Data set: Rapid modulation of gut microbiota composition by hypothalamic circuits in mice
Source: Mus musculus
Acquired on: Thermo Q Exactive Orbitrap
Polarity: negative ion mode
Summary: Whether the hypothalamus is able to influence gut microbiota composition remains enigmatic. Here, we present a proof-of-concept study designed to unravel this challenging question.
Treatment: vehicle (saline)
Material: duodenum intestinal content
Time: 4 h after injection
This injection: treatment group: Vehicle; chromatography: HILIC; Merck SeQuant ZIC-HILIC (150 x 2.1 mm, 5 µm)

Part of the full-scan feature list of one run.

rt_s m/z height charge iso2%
1724 514.2837 7.5e4 - -
1724 280.8541 4.1e4 - -
1724 229.0859 3.7e4 - -
1724 236.0052 3.6e4 - -
1724 304.2363 3.1e4 - -
1728 146.9609 6.9e4 - -
1728 91.0230 4.1e4 - -
1728 110.9771 3.3e4 - -
1728 140.0003 2.3e4 - -
1731 91.0280 2.6e5 - -
1731 249.9220 9.4e4 - -
1731 72.9933 9.1e4 - -
1731 146.9728 7.4e4 - -
1731 182.9231 6.3e4 - -
1731 115.0414 3.4e4 - -
1731 169.0630 3.3e4 - -
1731 185.0232 3.2e4 - -
1731 157.8731 2.6e4 - -
1734 91.0012 8.0e5 - -
1734 94.0121 3.9e4 - -
1734 61.9752 2.9e4 - -
1734 213.1248 2.6e4 - -
1737 192.0345 3.6e4 - -
1740 117.0570 3.0e4 - -
1744 182.9827 3.4e5 - -
1744 66.0098 3.0e5 - -
1744 92.0107 6.0e4 - -
1744 349.8581 3.3e4 - -
1744 123.0628 2.7e4 - -
1747 182.9735 4.2e4 - -
1747 166.0269 2.2e4 - -
1750 124.0416 3.1e4 - -
1750 183.0097 2.6e4 - -
1753 63.9926 1.3e5 - -
1753 146.9612 6.8e4 - -
1753 400.2796 3.4e4 - -
1753 100.0048 3.3e4 - -
1753 117.9299 3.1e4 - -
1753 156.0676 3.0e4 - -
1753 173.0941 2.6e4 - -
1756 199.8057 2.0e5 - -
1756 229.0038 1.7e5 - -
1756 138.0321 7.6e4 - -
1756 255.2328 3.9e4 - -
1756 127.0527 3.9e4 - -
1756 101.0255 3.7e4 - -
1756 172.0988 3.4e4 - -
1756 417.8728 2.9e4 - -
1759 183.0052 1.1e5 - -
1759 236.0053 3.1e4 - -
1759 115.0412 2.0e4 - -
1763 73.9707 5.2e4 - -
1763 140.0114 4.7e4 - -
1763 181.9006 4.1e4 - -
1763 327.0949 2.8e4 - -
1766 147.9714 4.2e4 - -
1766 255.0097 4.1e4 - -
1766 213.9114 3.7e4 - -
1766 164.8403 3.2e4 - -
1766 182.8978 2.2e4 - -
1769 91.0017 7.3e5 - -
1769 228.9852 2.1e5 - -
1769 70.9462 8.3e4 - -
1769 325.2388 2.9e4 - -
1769 247.9888 2.9e4 - -
1769 101.9820 2.7e4 - -
1769 316.9110 2.5e4 - -
1769 295.2279 2.5e4 - -
1769 167.9979 2.5e4 - -
1769 780.2966 2.1e4 - -
1772 182.9979 3.3e5 - -
1772 229.0064 2.2e5 - -
1772 112.9911 7.7e4 - -
1772 401.8991 3.4e4 - -
1772 161.0115 1.9e4 - -
1776 166.8341 7.5e4 - -
1776 91.0217 2.8e4 - -
1776 94.9726 2.6e4 - -
1776 338.8135 2.6e4 - -
1779 182.9211 5.0e4 - -
1779 156.0317 2.4e4 - -
1779 183.0206 2.1e4 - -
1782 161.9146 2.6e4 - -
1785 91.9909 4.5e4 - -
1785 295.8202 2.1e4 - -
1788 132.9931 7.3e5 - -
1788 82.9724 4.6e5 - -
1788 66.0098 3.4e5 - -
1788 91.0115 9.7e4 - -
1788 90.9804 9.4e4 - -
1788 146.9611 5.9e4 - -
1788 164.0114 2.7e4 - -
1788 115.9220 2.5e4 - -
1792 140.9874 1.1e5 - -
1792 132.9556 8.9e4 - -
1792 166.0269 3.0e4 - -
1792 99.0096 2.8e4 - -
1792 224.0417 2.7e4 - -
1795 84.0096 1.2e5 - -
1795 140.0113 7.0e4 - -
1795 121.0420 2.7e4 - -
1795 127.0050 2.2e4 - -
1795 742.5416 2.1e4 - -
1795 320.8421 2.0e4 - -
1798 137.0118 2.6e4 - -
1798 84.0288 2.0e4 - -
1801 112.9828 6.4e4 - -
1801 112.8973 3.9e4 - -
1801 289.0676 3.8e4 - -
1801 162.0571 2.9e4 - -
1801 120.9292 2.7e4 - -
1804 90.9859 3.7e4 - -
1804 227.0933 3.0e4 - -
1804 201.9980 2.4e4 - -
1804 154.9198 2.3e4 - -
1804 255.2327 2.2e4 - -
1804 160.9164 1.7e4 - -
1804 167.0220 1.6e4 - -
1808 83.0255 4.5e5 - -
1808 187.0624 3.0e4 - -
1808 205.0366 1.8e4 - -
1811 128.9343 7.4e5 - -
1811 137.0004 6.2e4 - -
1811 183.0572 5.9e4 - -
1811 208.8456 2.4e4 - -
1811 145.0160 2.3e4 - -
1811 222.9031 2.3e4 - -
1811 212.9799 2.1e4 - -
1814 228.9027 4.6e4 - -
1814 251.8385 3.3e4 - -
1814 119.9871 3.2e4 - -
1814 353.2005 3.0e4 - -
1814 110.9866 2.7e4 - -
1814 122.0372 2.3e4 - -
1814 147.9714 1.8e4 - -
1817 182.9979 3.0e5 - -
1817 182.9231 7.6e4 - -
1817 229.0131 5.1e4 - -
1817 156.0676 3.6e4 - -
1817 157.8731 2.7e4 - -
1817 185.0573 2.6e4 - -
1817 112.9553 2.3e4 - -
1821 182.9828 4.5e5 - -
1821 115.0050 1.0e5 - -
1821 144.9930 8.6e4 - -
1821 145.9248 2.7e4 - -
1821 291.8990 2.7e4 - -
1821 229.0843 2.6e4 - -
1821 84.0207 2.6e4 - -
1824 200.9321 2.9e4 - -
1824 174.0136 2.2e4 - -
1824 143.0361 2.0e4 - -
1824 146.9749 2.0e4 - -
1827 208.9860 2.6e4 - -
1827 127.0050 2.0e4 - -
1830 91.0141 4.3e4 - -
1830 197.0231 3.9e4 - -
1830 266.1509 2.8e4 - -
1830 177.0426 2.7e4 - -
1830 780.3770 2.5e4 - -
1830 197.0439 2.4e4 - -
1834 61.9900 5.1e4 - -
1834 173.0575 2.7e4 - -
1834 159.8463 2.7e4 - -
1834 133.9966 2.5e4 - -
1834 134.0508 2.3e4 - -
1834 183.0427 2.1e4 - -
1837 112.9827 5.7e4 - -
1837 215.0331 2.9e4 - -
1837 109.0169 2.7e4 - -
1837 172.0988 2.5e4 - -
1840 92.9287 7.9e5 - -
1840 182.9828 4.2e5 - -
1840 156.0062 1.2e5 - -
1840 149.9893 4.2e4 - -
1840 304.2363 2.1e4 - -
1843 193.0877 3.1e4 - -
1843 182.9678 2.7e4 - -
1843 183.0131 2.5e4 - -
1843 128.9307 2.5e4 - -
1843 128.9956 2.4e4 - -
1843 295.2282 2.1e4 - -
1843 180.0345 2.0e4 - -
1843 164.0114 2.0e4 - -
1847 99.0096 3.6e4 - -
1847 155.0111 3.1e4 - -
1847 124.0086 2.7e4 - -
1847 137.0117 2.5e4 - -
1847 139.9305 2.3e4 - -
1847 182.0214 2.1e4 - -
1847 201.1256 1.9e4 - -
1850 132.9931 8.1e5 - -
1850 137.0004 5.6e4 - -
1850 195.9772 3.7e4 - -
1850 453.2857 3.2e4 - -
1850 144.0467 2.7e4 - -
1850 68.0142 2.7e4 - -
1850 205.0369 2.1e4 - -
1853 140.0114 7.0e4 - -
1853 228.9000 3.5e4 - -
